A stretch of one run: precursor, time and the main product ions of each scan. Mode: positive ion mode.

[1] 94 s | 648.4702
133.0845 4
184.0714 20
305.2447 2
349.2664 2
463.3422 34
465.3053 3
491.3003 2
507.2946 4
561.2432 3
589.2731 3
630.3532 3
631.4343 13
631.4576 6
648.4677 100

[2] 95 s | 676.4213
184.0723 13
225.1135 1
291.2358 1
478.3362 1
513.1949 2
517.3563 1
535.3417 11
616.1882 1
616.2836 4
616.3098 1
616.3292 1
658.3739 1
658.3971 2
676.4135 100

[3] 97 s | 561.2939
59.0632 10
133.0805 2
134.0862 1
184.0710 2
189.0401 2
373.2088 1
404.2437 5
440.9727 2
501.1782 7
543.2803 8
544.3853 9
561.2913 100

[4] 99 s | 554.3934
104.1082 3
184.0746 11
413.3026 15
478.3289 7
494.2442 2
496.3392 100
554.3948 22

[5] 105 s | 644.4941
133.0869 3
177.1104 2
439.2951 2
459.2816 16
461.2877 18
461.3235 3
503.3282 2
584.2756 2
585.2789 24
626.3319 2
627.2570 6
627.2904 2
627.4553 3
644.4901 100

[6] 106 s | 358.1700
88.1155 7
98.9740 3
149.0182 2
152.0660 3
215.0220 4
228.0971 2
229.0431 12
232.1042 2
247.0450 5
251.0409 3
256.9642 29
326.2198 4
341.0941 100
358.1722 81

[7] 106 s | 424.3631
88.1127 2
89.0615 11
133.0858 11
149.0218 2
149.1298 3
177.1089 2
239.1490 39
281.1587 2
325.2901 9
340.1529 6
366.2185 2
407.2711 3
407.3385 68
424.3596 100

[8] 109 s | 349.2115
59.0614 2
88.1134 1
98.9847 1
114.0648 2
120.0891 6
149.0195 5
275.1736 2
286.8850 10
296.9184 9
314.9128 6
331.1915 3
331.9481 12
332.1811 5
349.2115 100

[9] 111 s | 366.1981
59.0637 4
88.1125 51
181.0641 4
181.0774 4
184.0696 4
201.0471 20
223.1107 10
265.1413 6
279.0948 100
283.1898 8
284.2597 11
296.9119 3
325.2100 16
366.1989 27

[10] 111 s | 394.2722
88.1102 3
100.1102 4
195.1251 18
229.9308 3
311.1519 5
311.1689 7
334.0249 2
334.1601 8
334.1752 8
377.2527 7
377.2694 16
377.3137 6
377.3355 10
394.2723 100

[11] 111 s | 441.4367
59.0675 35
74.1006 4
88.1123 76
88.1235 12
102.1304 12
184.0705 28
319.2003 22
320.1801 15
321.1978 44
381.2086 8
383.3075 100
423.3845 59
424.3652 25

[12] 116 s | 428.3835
59.0618 100
85.0303 10
88.1137 69
100.1104 50
102.1287 45
165.0909 9
271.1561 41
368.2036 8
369.2133 34
370.2141 18
383.3320 17
411.1580 12
411.2695 14
411.3557 21

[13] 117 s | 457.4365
59.0621 14
88.1119 100
102.1292 11
201.1194 7
291.1066 8
296.2889 6
328.2838 6
369.2015 9
397.3148 6
399.2555 13
413.2600 16
422.2692 13
440.2857 7
457.4366 89

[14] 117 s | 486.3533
59.0649 1
83.0881 1
88.1127 31
100.1107 5
184.0680 2
239.1470 3
313.2493 3
327.1698 2
391.2920 2
399.2378 4
426.2578 5
426.3015 2
427.2771 16
486.3543 100

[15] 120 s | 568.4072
104.1074 3
184.0735 14
492.3455 8
510.3549 100
568.4073 11

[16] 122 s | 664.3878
184.0739 29
219.1706 6
259.1694 6
295.1197 11
399.2027 6
407.2461 11
479.3711 5
517.2208 12
527.2961 15
535.2312 21
591.2900 9
606.3789 13
629.3304 5
647.3573 100

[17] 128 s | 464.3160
74.1036 1
88.1144 2
173.0211 1
292.2990 13
303.2283 3
310.3085 20
314.9994 1
343.0104 1
390.2780 2
405.2242 1
420.1713 1
446.2979 12
446.3407 1
464.3130 100

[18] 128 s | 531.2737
117.0670 3
119.0859 38
133.0627 4
263.1328 4
274.2841 5
275.2791 6
277.2114 4
307.1233 6
397.2177 5
402.7644 4
411.1800 8
411.2502 4
471.2755 8
531.2781 100

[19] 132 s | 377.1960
256.9653 20
295.1945 100
299.1920 2
304.9066 5
313.2002 3
317.0300 4
317.1787 2
317.1987 3
336.2264 16
377.1970 98

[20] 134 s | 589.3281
59.0629 10
225.1183 3
333.1607 2
364.2694 3
365.2625 4
448.3421 3
459.3075 6
469.1642 14
529.1896 3
529.2545 1
571.4771 3
572.3445 1
572.4138 1
589.3287 100

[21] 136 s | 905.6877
649.4033 18
842.9365 2
845.6205 100
869.4951 3
887.5230 3

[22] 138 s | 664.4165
184.0725 18
341.2935 1
341.3055 1
505.3732 1
524.3584 2
604.2911 3
646.4022 27
647.3694 2
664.4144 100

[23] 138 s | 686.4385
184.0750 18
431.0899 1
503.3327 6
503.3533 1
545.4015 1
626.3270 3
627.3108 1
627.3358 10
668.4030 8
669.4239 1
686.4322 100

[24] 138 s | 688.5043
184.0714 11
227.1281 9
397.2209 20
415.2377 14
483.3680 32
503.3043 7
503.3647 4
505.3384 3
547.3840 3
653.4612 43
670.3627 3
671.4659 10
671.4834 5
688.5056 100

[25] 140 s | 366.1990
88.1125 37
100.1110 3
195.1199 3
201.0467 15
223.1113 4
279.0925 100
282.1836 3
306.2941 2
306.3128 6
321.1957 2
349.1955 4
349.3000 8
366.1949 27

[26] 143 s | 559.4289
59.0634 21
277.2105 3
305.1605 1
321.2187 1
395.1816 2
395.1985 2
418.3295 2
437.2560 1
439.1706 3
455.1584 1
476.2680 1
499.3405 4
546.3487 2
559.4342 100

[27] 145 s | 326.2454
59.0510 11
59.0559 11
62.0620 14
84.0825 13
88.1136 100
139.0199 10
165.0067 15
208.1642 44
209.1618 17
266.1265 38
308.1321 21
309.1711 21
309.2377 41
309.2790 51

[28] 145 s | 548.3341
104.1091 1
110.0611 3
146.9823 1
282.0703 2
341.3041 16
343.3033 1
488.2829 3
489.2791 13
530.3146 1
531.2886 1
548.3400 100

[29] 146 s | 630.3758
86.0981 1
146.9842 1
313.2841 2
447.3078 21
469.2784 2
489.3569 5
510.1612 1
517.0295 1
548.3655 1
568.3217 1
571.3004 28
612.3715 4
628.3563 1
630.3729 100

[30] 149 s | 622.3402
162.9449 3
184.0723 38
392.2951 2
447.2153 2
459.2070 2
463.3540 3
481.3417 2
481.3609 6
506.2762 4
562.2249 3
562.3246 8
604.3732 2
620.4071 3
622.3439 100

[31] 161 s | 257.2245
98.9762 22
127.0839 14
131.0838 33
147.1286 19
159.1186 13
164.0788 34
173.1283 63
187.1502 19
215.1276 18
215.1418 15
215.1637 27
240.1394 51
240.1573 27
257.2276 100

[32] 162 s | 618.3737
137.0571 2
341.3023 3
392.3133 2
433.3470 3
477.3596 78
514.2222 3
600.3519 13
600.3742 12
618.3732 100

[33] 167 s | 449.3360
59.0630 34
102.1252 3
117.0696 1
123.1127 1
180.9782 1
326.9389 2
350.3431 3
366.1981 1
388.9615 1
431.1806 2
431.3477 2
432.3127 2
432.3426 2
449.3380 100

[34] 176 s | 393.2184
91.0570 4
119.0852 15
149.0218 16
150.0277 16
151.0288 15
234.2003 5
235.1094 5
248.1086 5
272.9420 4
280.1317 4
298.1439 100
376.1947 30
376.2617 32
393.2224 29

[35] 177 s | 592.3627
99.0468 1
127.0384 5
155.0004 1
201.0747 14
294.3144 6
307.2979 2
324.0854 1
392.2929 38
451.3468 3
451.3739 1
532.3286 1
534.3604 1
574.3666 2
592.3609 100

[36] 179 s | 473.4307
88.0763 3
88.1133 94
413.2739 2
473.4310 100

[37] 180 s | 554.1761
207.0333 11
223.0633 26
266.9980 17
281.0496 27
297.0807 5
341.0109 3
355.0695 75
371.1011 100
494.2382 3
519.1453 5
537.1181 2
537.1537 10
537.4345 6
554.1765 34

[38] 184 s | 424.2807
133.0878 3
237.1486 8
239.1456 21
309.2180 3
323.2238 100
341.2419 6
342.2043 2
351.3506 2
364.2527 8
383.2478 14
389.2410 4
407.3292 15
424.2805 27

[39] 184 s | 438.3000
71.0881 5
88.1146 4
100.1122 5
112.9998 17
133.0855 3
169.0260 69
239.1490 29
338.2082 8
351.2038 4
393.3018 6
397.2387 3
397.3002 9
421.2692 100
421.3555 38

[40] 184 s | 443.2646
309.2120 38
323.2272 100
341.2379 6
383.2481 27
425.3742 5
443.2662 55

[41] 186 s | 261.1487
98.9747 100
99.9771 8
140.0015 23
141.0063 47
158.9946 31
159.0349 18
159.9966 10
160.0363 27
178.0178 6
178.0648 14
201.0673 21
226.1571 22
244.1194 16
261.1461 17

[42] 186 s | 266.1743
99.0437 32
102.1295 32
115.0758 51
123.0193 26
123.0510 18
123.0755 40
140.0485 28
165.0005 41
181.1243 59
208.1025 34
231.1195 36
248.1583 100
249.1677 25
249.1922 50

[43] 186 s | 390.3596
100.1148 17
102.1295 13
313.2751 9
316.2298 9
330.2490 53
348.9850 9
349.0587 9
355.0703 9
355.2772 33
355.2985 31
373.1790 10
373.2560 13
373.3093 52
390.3574 100

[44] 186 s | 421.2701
112.9986 23
169.0272 55
198.9531 10
256.9974 30
309.2074 12
313.0091 10
314.0142 11
326.0479 53
337.1827 18
338.1984 30
339.2036 70
356.0883 20
383.2461 24
421.2686 100

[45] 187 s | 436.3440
149.0235 47
167.0293 12
261.1440 4
279.1554 5
351.3011 4
365.3123 4
365.3239 11
367.2811 16
383.3323 8
391.2845 31
391.3554 7
401.3391 21
419.3446 26
436.3466 100

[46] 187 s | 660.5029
313.2713 22
316.1845 58
316.2071 17
367.2840 36
387.2400 40
455.3589 33
483.3655 69
519.3796 32
519.4041 39
625.4275 33
625.4647 90
643.4037 27
643.4677 100
643.5010 17

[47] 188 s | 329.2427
80.9725 1
98.9842 11
174.9928 5
176.9875 3
251.0037 4
252.9993 7
270.1425 2
294.2028 1
311.3145 1
312.2291 1
329.2433 100

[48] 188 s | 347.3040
58.0754 15
221.1438 13
254.0017 21
287.0864 15
287.9759 17
305.1543 16
327.3018 12
329.0021 12
329.2978 100
330.0103 66
330.0286 20
330.1577 12
330.1898 16
347.2994 25

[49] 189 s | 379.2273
59.0577 3
208.1184 3
232.0819 5
258.9615 3
280.0880 9
296.1534 8
334.1899 20
336.1884 21
337.2038 6
338.2002 100
356.2267 2

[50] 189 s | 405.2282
59.0654 2
323.2263 49
323.2569 1
327.2278 3
327.2893 6
341.2286 1
341.2487 1
345.2915 3
363.2101 2
364.2541 4
364.2807 1
405.2289 100

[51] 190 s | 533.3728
59.0626 19
123.1124 1
177.0545 1
309.2125 3
319.1175 2
473.2310 2
473.2710 4
474.2600 5
515.4638 8
533.3724 100

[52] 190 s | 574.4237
83.0869 2
100.1140 16
107.0821 2
152.1101 2
152.1303 1
306.1086 4
309.2249 2
383.3207 4
385.2520 2
475.3258 2
514.2703 12
515.2873 3
539.3998 1
574.4188 100

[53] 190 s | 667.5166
309.2105 24
323.2255 22
327.2230 1
341.2323 1
353.2379 1
365.2367 1
367.2816 1
383.2499 4
607.4976 23
649.5001 1
665.3879 1
667.5169 100

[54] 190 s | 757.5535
367.2843 6
411.9495 2
413.2655 100
739.4711 4
757.5522 26

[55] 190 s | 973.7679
615.4597 7
615.4839 2
629.4804 10
689.5003 56
913.7438 26
931.7506 4
973.7674 100

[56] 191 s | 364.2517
57.0719 3
81.0746 3
254.2558 9
255.2598 14
273.2795 3
281.1480 2
323.2281 69
327.2814 13
328.2979 11
329.1577 3
329.2957 100
346.3045 3
347.3054 71
364.2485 4

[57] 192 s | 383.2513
323.2260 100
341.2424 3
383.2530 22

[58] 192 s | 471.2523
323.2141 5
323.2387 2
327.2528 2
327.2787 2
327.2917 10
328.2930 75
411.2724 6
413.2678 28
436.2888 22
436.3199 2
454.3056 20
471.2557 100

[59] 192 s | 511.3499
59.0631 16
184.0730 4
451.2558 1
451.2732 1
451.3019 7
493.3499 2
493.3604 2
494.3905 3
511.3524 100

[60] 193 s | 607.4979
323.2254 100
341.2361 7
547.2498 4
547.2933 5
577.4471 3
589.2571 2
607.4948 68

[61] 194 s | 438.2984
113.0001 15
169.0258 75
239.1509 2
421.2717 100
438.2986 25

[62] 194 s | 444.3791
59.0632 36
100.1128 1
309.2066 1
310.2122 2
311.2958 1
315.1827 2
323.2285 3
324.2281 7
384.2492 1
384.2873 1
426.3883 1
427.2998 2
427.3872 1
444.3803 100

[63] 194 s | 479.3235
59.0632 19
88.1132 81
89.1163 18
477.7997 2
479.3224 100

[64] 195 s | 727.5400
184.0715 7
309.2086 17
323.2252 18
383.2606 14
413.2785 15
443.2639 12
607.4831 26
607.5075 11
640.3852 5
667.3945 6
667.5152 100
667.5651 4
709.2271 4
710.5527 6

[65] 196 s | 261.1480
98.9753 100
99.9794 20
140.0009 40
141.0021 19
158.9945 37
159.0349 40
159.9960 15
160.0319 22
177.0429 6
201.0230 7
201.0683 21
220.0931 12
243.0625 7
244.1887 22

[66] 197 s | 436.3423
57.0686 2
71.0867 2
88.1143 5
113.1314 2
149.0230 62
167.0347 10
169.9119 2
261.1436 5
279.1551 10
279.1678 6
353.2037 2
391.2845 64
419.3246 4
436.3436 100

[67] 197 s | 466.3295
74.0987 2
88.1150 3
100.1142 3
169.0276 3
250.1817 3
324.2291 1
343.0247 6
379.2231 5
421.2840 8
431.0881 3
449.3675 3
466.3284 100

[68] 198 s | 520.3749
83.0867 4
83.0949 1
100.1123 22
129.1030 1
130.1636 2
337.9890 1
414.2633 3
520.3764 100

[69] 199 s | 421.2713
88.1158 2
95.0872 2
113.0002 19
169.0263 69
198.9572 3
256.9962 11
298.9454 2
300.9910 3
326.0378 4
338.9864 2
356.0948 2
361.0411 3
404.1512 4
421.2733 100

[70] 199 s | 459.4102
59.0653 20
69.0464 12
74.0980 75
88.1118 45
123.1185 17
256.2699 24
271.0986 12
339.0913 28
339.1953 28
399.0114 23
399.2562 100
399.3004 60
399.3342 15
459.4129 86

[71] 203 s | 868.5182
184.0699 1
341.3059 2
385.2725 2
589.3890 2
629.4191 2
665.5120 24
683.5192 3
691.4617 2
709.4786 15
727.4881 8
752.4327 2
832.4929 10
850.5129 29
868.5164 100

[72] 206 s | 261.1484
98.9756 100
99.9799 25
140.0011 21
141.0078 38
141.0403 12
141.0568 7
158.9971 21
159.0340 33
159.9979 7
160.0364 16
201.0254 8
201.0654 8
220.0659 10
220.0973 8

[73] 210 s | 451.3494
59.0627 18
60.0651 5
60.0834 4
61.0877 1
149.0269 4
330.8696 1
330.9671 3
368.1334 1
373.9554 2
391.2295 1
391.2839 2
392.2883 3
393.2729 1
451.3491 100

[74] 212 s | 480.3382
88.1127 45
89.1164 15
90.1182 2
258.1264 2
280.1916 4
281.1989 4
301.1684 2
331.2178 4
436.2719 4
450.2899 4
451.2968 12
463.3957 9
478.8132 1
480.3371 100

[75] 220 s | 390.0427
83.0879 13
88.1159 100
98.9758 21
100.1136 21
129.0614 32
267.0101 23
271.9486 12
329.9532 52
355.2436 89
355.3047 67
372.2973 55
372.3232 41
373.3110 96
373.3288 41

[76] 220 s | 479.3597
88.1130 100
89.1161 24

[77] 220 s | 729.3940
59.0618 3
184.0769 1
338.3434 3
339.3058 1
339.3409 2
694.4813 3
712.4326 1
729.3943 100

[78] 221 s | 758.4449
88.1127 5
88.1189 1
184.0706 1
184.0805 4
281.0508 5
355.0721 1
413.2573 5
429.0887 2
503.1120 2
518.2210 1
599.4540 1
740.4448 4
740.4935 9
758.4493 100

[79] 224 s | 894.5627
184.0726 17
709.4826 25
876.5472 100

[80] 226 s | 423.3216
59.0642 2
88.1131 12
149.0232 2
214.9311 4
214.9891 8
318.9912 2
324.3315 2
362.7572 2
363.0342 5
363.1894 2
363.2984 3
392.2839 3
405.3421 4
423.3209 100

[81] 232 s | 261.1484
88.1123 5
98.9761 100
99.9788 27
140.0008 33
141.0055 23
158.9970 16
159.0323 25
160.0011 16
160.0366 29
200.0619 8
201.0256 7
201.0646 17
201.0953 10
219.1293 11

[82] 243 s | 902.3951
649.2097 6
689.2408 7
729.2731 3
767.2869 15
807.3182 12
882.5392 3
885.3650 100
886.6154 4
887.0847 6
887.3126 17
887.5377 10
887.7641 15
888.0194 6
902.3923 13

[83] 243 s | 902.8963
649.2116 4
689.2432 5
767.2891 12
768.2919 5
807.3206 9
808.3228 4
885.3653 100
886.3679 76
902.8954 5

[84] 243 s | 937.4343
767.2908 5
807.3289 2
885.3696 100
886.3614 3
902.3943 18
907.3314 2
937.4294 9

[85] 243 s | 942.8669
552.4086 3
767.2818 3
885.3708 43
904.3408 100
904.8423 5
934.3508 3
942.8605 70

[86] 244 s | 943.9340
59.0633 12
767.2910 5
768.2943 4
807.3106 2
808.3421 2
885.3636 100
886.3690 67
887.3743 9
902.3945 9
903.3963 8
904.3398 9
904.8398 10
905.3431 50
935.8350 2

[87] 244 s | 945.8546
59.0631 3
768.3002 4
885.3654 20
886.3726 42
887.3714 24
888.3805 7
904.4059 5
904.8360 16
905.8264 2
907.3489 100
908.3513 28
914.8760 2
937.3616 5
945.8502 78

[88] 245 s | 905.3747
769.2861 3
770.2961 5
810.3264 4
885.3648 11
886.3698 10
887.3710 7
888.3733 100

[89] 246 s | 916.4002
503.1792 3
689.2361 5
733.4765 2
767.2840 5
807.3168 6
856.5239 3
857.4693 3
885.3616 100
902.3854 13
907.3489 11
908.3532 11
909.3543 5
916.4100 37

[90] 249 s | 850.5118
341.3031 1
625.4812 1
647.5049 1
665.5101 55
709.4824 13
792.4879 1
832.5000 3
850.5159 100

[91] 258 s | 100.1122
53.0444 2
54.8914 2
55.0576 100
83.0877 73
100.1141 90

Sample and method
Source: Mus musculus
Study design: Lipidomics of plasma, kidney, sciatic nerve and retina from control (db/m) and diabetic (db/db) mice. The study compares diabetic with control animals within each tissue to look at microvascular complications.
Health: control
Material: retina
Genotype: db/m
Enos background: +/+
Project: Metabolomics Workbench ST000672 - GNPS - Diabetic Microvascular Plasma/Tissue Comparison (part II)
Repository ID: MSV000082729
